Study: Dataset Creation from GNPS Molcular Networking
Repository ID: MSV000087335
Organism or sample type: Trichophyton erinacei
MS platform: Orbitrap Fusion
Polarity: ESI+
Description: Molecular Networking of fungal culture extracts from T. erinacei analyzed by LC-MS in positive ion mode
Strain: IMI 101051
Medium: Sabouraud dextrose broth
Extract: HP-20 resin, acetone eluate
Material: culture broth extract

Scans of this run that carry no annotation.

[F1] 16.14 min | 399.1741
m/z	intensità
372.2510	52
371.1380	547
354.1080	22
353.1300	104
327.1861	135
301.2070	39
287.2000	46
286.1651	717
285.0650	140
284.1701	1000
273.2370	25
269.0840	26
268.0710	21
266.0100	30
256.9560	21
256.1121	236
238.1310	48
230.0370	25
229.0421	250
171.9970	48
171.1001	667
143.0340	177
141.0391	34

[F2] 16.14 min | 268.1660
m/z	intensità
241.0620	132
240.1711	499
226.0801	69
223.0620	221
222.1661	1000
208.2351	34
194.1551	39
184.0090	87
182.1191	38
181.1520	64
180.1261	234
170.0621	29
169.0951	323
168.0781	624
167.0601	252

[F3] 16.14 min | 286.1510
m/z	intensità
269.1481	49
268.1861	105
259.0800	101
258.1391	63
257.0120	20
241.1401	170
240.1941	1000
222.1901	85
212.1361	24
186.0690	23
185.0040	30
168.0490	41

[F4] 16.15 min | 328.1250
m/z	intensità
312.0900	22
311.0881	165
310.1280	670
309.1010	1000
308.2050	21
301.1041	71
300.1641	106
299.1501	164
298.0901	96
297.1830	23
285.0921	31
284.0531	57
283.1350	103
282.0850	350
281.1470	87
271.3121	24
269.1380	36
268.2151	25
267.2381	25
264.1891	56
258.0061	31
256.9700	28
256.0540	24
239.9971	26
209.0741	27
199.1210	45
177.0961	30
133.0731	46

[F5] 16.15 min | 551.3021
m/z	intensità
535.1741	46
534.2930	321
533.3171	1000
532.2061	135
524.1901	64
523.2470	59
522.1641	44
521.2900	24
520.1770	42
516.1851	74
515.3701	41
508.0511	32
504.4821	35
479.4931	20
463.0830	45
453.0161	23
439.0550	34
435.2671	30
396.2020	21
387.1841	34
362.1440	22
359.1350	21

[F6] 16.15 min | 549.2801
m/z	intensità
533.2850	233
532.2241	1000
531.3051	968
522.0760	405
521.2891	660
520.0901	70
514.3070	105
513.1631	149
507.1571	101
506.1211	128
505.2271	99
504.1530	289
503.4201	101
502.2950	73
481.9840	81
463.1290	67
461.4290	88
460.1521	95
445.1741	83
440.2951	67
437.1660	139
436.2090	176
434.0280	84
391.2771	92
379.3470	133
365.0891	82
296.1071	70
240.2480	74

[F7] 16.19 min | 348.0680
m/z	intensità
330.1710	59
320.1780	52
319.1641	23
305.0750	60
304.0781	136
303.1741	39
302.1311	155
291.0441	65
288.0891	61
287.1620	249
276.0951	60
274.9411	24
274.0611	44
273.0561	96
261.9861	32
261.0461	172
259.1611	40
248.0440	179
247.0961	1000
245.0780	25
233.1001	21

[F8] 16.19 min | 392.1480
m/z	intensità
374.1140	52
373.1381	22
364.1351	27
349.1641	25
348.1360	92
346.1030	69
331.1090	35
330.1310	127
310.0861	22
309.0991	86
292.1020	232
291.1070	1000
281.1100	82
264.0880	150
263.1420	739
247.1191	47

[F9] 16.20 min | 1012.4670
m/z	intensità
995.4681	472
994.4850	1000
985.4800	56
984.4861	176
977.4420	23
967.4611	67
941.3541	21
910.5560	23
900.1970	31
899.3220	112
885.3801	40
884.4241	105
882.4871	27
881.3251	63
871.4130	21
867.4390	24
866.4271	33
842.4360	34
824.4521	25
797.2941	60
771.2980	40
729.3151	34
696.2571	21
695.2781	29
677.3571	36
582.3370	37
564.2541	30
505.1851	28

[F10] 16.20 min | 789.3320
m/z	intensità
603.6591	22
602.3771	261
601.3051	1000
583.2460	27
574.2761	88
573.2711	313
488.1691	64
460.1790	26
431.2861	51

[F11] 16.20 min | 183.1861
m/z	intensità
156.0871	93
155.1481	1000
138.1271	959
127.0970	165
70.0411	54

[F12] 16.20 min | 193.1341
m/z	intensità
176.0610	31
175.1591	1000
174.0801	30
166.0521	223
165.0821	133
164.1251	94
152.0570	68
151.1270	90
150.0621	31
149.0690	32
147.1091	42
138.1031	47
135.1211	56
133.1180	190
123.1280	24
119.1350	75
105.0881	404
95.1101	38
87.1121	84
81.0540	33
79.0220	20
70.0390	147

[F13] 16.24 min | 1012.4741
m/z	intensità
996.5471	35
995.4660	423
994.4481	1000
985.4930	61
984.4811	193
967.4951	36
941.4681	40
923.4170	28
911.3360	21
910.4781	43
900.4171	44
899.4670	152
885.4191	33
884.4141	92
882.4631	44
881.3901	87
866.4310	52
865.3951	22
843.4380	25
842.3901	52
824.3810	34
797.3630	52
771.3750	50
753.4111	36
729.3810	34
711.3641	27
601.3160	36
564.3491	37

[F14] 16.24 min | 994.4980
m/z	intensità
977.4611	319
976.4360	1000
967.4460	259
966.4860	688
965.5341	85
959.4150	101
958.4661	133
951.4481	83
923.4570	135
909.3961	100
882.3550	203
881.4001	433
866.4220	233
864.3270	98
847.3370	94
824.3721	111
807.3580	98
779.4200	94
750.3011	103
736.3600	111
677.3561	164
676.3091	166
564.2690	91
547.3251	164
510.3000	83
476.2701	221
453.2411	89
419.2371	82

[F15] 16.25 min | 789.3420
m/z	intensità
602.3051	275
601.3280	1000
600.4641	21
584.2541	23
574.3311	97
573.3151	290
488.2601	76
431.2041	41

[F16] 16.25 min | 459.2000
m/z	intensità
443.3841	37
442.2201	168
441.1810	29
414.2170	60
375.1161	164
374.1941	1000
362.1920	84
346.1400	23
345.3451	45
340.1691	114
313.1900	23
299.2440	22
296.0591	33
295.2040	144
285.3251	38
268.2771	32
267.1951	229
244.1661	20
227.1400	72
211.2530	22
199.1420	22
138.1280	29

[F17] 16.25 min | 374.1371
m/z	intensità
356.1870	29
346.1130	34
345.1211	101
317.1291	22
227.9821	130
227.0341	1000
199.0291	84

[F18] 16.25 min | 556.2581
m/z	intensità
539.1820	356
538.2250	989
537.2471	132
529.2141	365
528.2241	1000
527.1990	85
512.1990	94
511.2220	96
510.3060	113
509.1650	61
508.3621	85
460.1590	77
459.2341	370
457.1230	54
444.1651	54
443.1951	209
442.1441	47
441.0280	59
432.1241	56
431.1671	297
429.9841	52
427.3300	48
425.0830	44
412.9380	54
346.0571	56
296.1331	159
278.0400	132
227.1371	103

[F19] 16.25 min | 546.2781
m/z	intensità
530.3901	402
529.1700	1000
528.3541	662
515.2520	110
511.1850	145
502.2081	130
501.2761	348
475.0891	198
462.2421	288
461.2101	512
444.1391	200
443.1440	359
434.2020	109
433.2180	490
432.4001	380
427.1911	271
421.3021	148
414.4380	156
409.2230	117
397.0461	114
382.2851	308
314.1801	140
285.2360	113
281.1521	111
267.1371	341
245.0521	133
227.0760	186
199.1320	134

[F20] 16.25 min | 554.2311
m/z	intensità
537.2040	683
536.2350	847
527.2601	286
526.1530	302
519.2831	79
518.2770	114
510.1360	74
509.1590	163
508.0901	119
507.1730	569
506.2030	1000
504.0620	100
479.1660	74
476.0131	96
466.1281	82
465.0680	102
455.1150	97
442.0710	173
441.0210	146
440.2160	116
424.1520	117
423.0561	272
422.1781	248
411.1160	65
382.1700	145
381.0990	76
356.1450	84
263.0930	70

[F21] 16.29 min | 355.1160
m/z	intensità
337.1281	55
336.1700	22
327.1940	114
326.1561	177
313.1071	32
312.0710	169
311.1241	70
310.1041	85
309.1390	214
308.1501	53
299.1171	25
298.1271	36
283.1121	25
281.1681	26
244.1280	28
243.0371	57
242.0411	64
241.0490	72
226.0371	58
225.0781	24
199.0821	140
198.1261	1000
171.0031	25

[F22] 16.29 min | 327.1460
m/z	intensità
310.1311	76
309.1351	317
308.2701	53
298.0471	55
297.0901	32
280.0540	28
271.0871	51
261.0800	33
260.0911	251
259.0821	1000
258.2791	24
243.0101	180
242.0410	682
241.1061	172
232.0760	41
216.0811	27
214.9111	30
214.0430	139

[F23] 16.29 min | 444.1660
m/z	intensità
429.0701	73
427.1731	393
426.1660	1000
425.2600	436
417.1831	132
416.2201	188
415.1731	138
407.2440	110
401.0610	116
400.1430	219
399.1561	403
398.1550	815
397.3281	170
385.2161	227
384.1721	534
383.2581	71
380.1281	87
370.1761	58
332.0581	67
331.1701	229
330.2491	71
314.0460	203
313.0730	983
312.2771	88
296.0890	86
295.1461	320
277.0821	143
267.0840	82

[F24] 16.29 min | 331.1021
m/z	intensità
314.0970	114
313.0771	592
304.0691	204
303.1721	365
302.1120	190
295.9821	93
295.0860	1000
286.1221	203
285.0590	759
283.0881	417
278.1481	111
277.0341	241
272.0961	117
271.0680	327
268.0091	155
267.0451	590
264.9661	85
260.2021	77
259.1071	550
258.0981	214
257.0821	319
242.1141	261
241.0701	919
240.1231	109
239.1250	208
214.0870	226
213.1160	917
185.0461	122

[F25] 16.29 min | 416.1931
m/z	intensità
400.0331	107
399.1660	334
398.1511	1000
397.2130	220
388.2121	104
387.1731	53
381.1750	90
380.0880	279
373.1781	116
372.2001	173
371.1461	56
370.3201	61
369.1591	60
368.2081	86
359.2330	55
338.1481	136
331.9901	80
331.0550	210
329.9940	58
313.1241	171
304.0910	102
294.9800	57
278.1420	103
275.0961	130
264.2711	64
261.0800	72
257.1091	66
254.1721	58

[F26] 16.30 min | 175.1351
m/z	intensità
158.1651	30
157.1120	201
148.1251	146
147.1271	1000
145.0020	33
142.0881	21
133.0561	95
132.0390	62
120.9960	24
119.1561	87

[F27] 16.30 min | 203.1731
m/z	intensità
188.1571	32
187.2151	46
186.1081	59
185.0890	89
176.0671	186
175.0911	920
174.1051	22
162.0870	144
161.0741	1000
160.1551	180
157.9731	29
149.9420	27
147.1131	43
143.0251	41
120.1280	28

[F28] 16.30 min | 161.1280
m/z	intensità
146.0100	210
145.1521	174
143.9400	34
143.0680	222
134.1591	76
133.0791	1000
132.1641	174
127.9070	40
121.1610	48
119.9390	30
119.1571	183
105.0951	493

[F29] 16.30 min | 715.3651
m/z	intensità
698.3060	126
697.3130	310
673.2990	57
672.3290	142
671.6971	25
670.3250	26
646.4161	56
645.3250	369
644.3110	1000
631.2451	45
630.1810	63
626.3221	35
619.3090	110
618.2900	264
576.2630	28
560.2531	59
559.2350	177
531.2850	48
500.2630	52
361.1911	27

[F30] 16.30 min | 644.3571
m/z	intensità
627.3580	437
626.3331	1000
560.2640	214
559.2640	752
558.2460	27
557.2631	26
547.2371	74
532.2720	161
531.2850	479
515.3990	68
513.3550	39
505.2751	33
502.1271	26
474.1510	22
458.2650	58
449.1901	55
448.2771	180
391.2621	136
362.1471	50
361.2001	187
278.2070	70
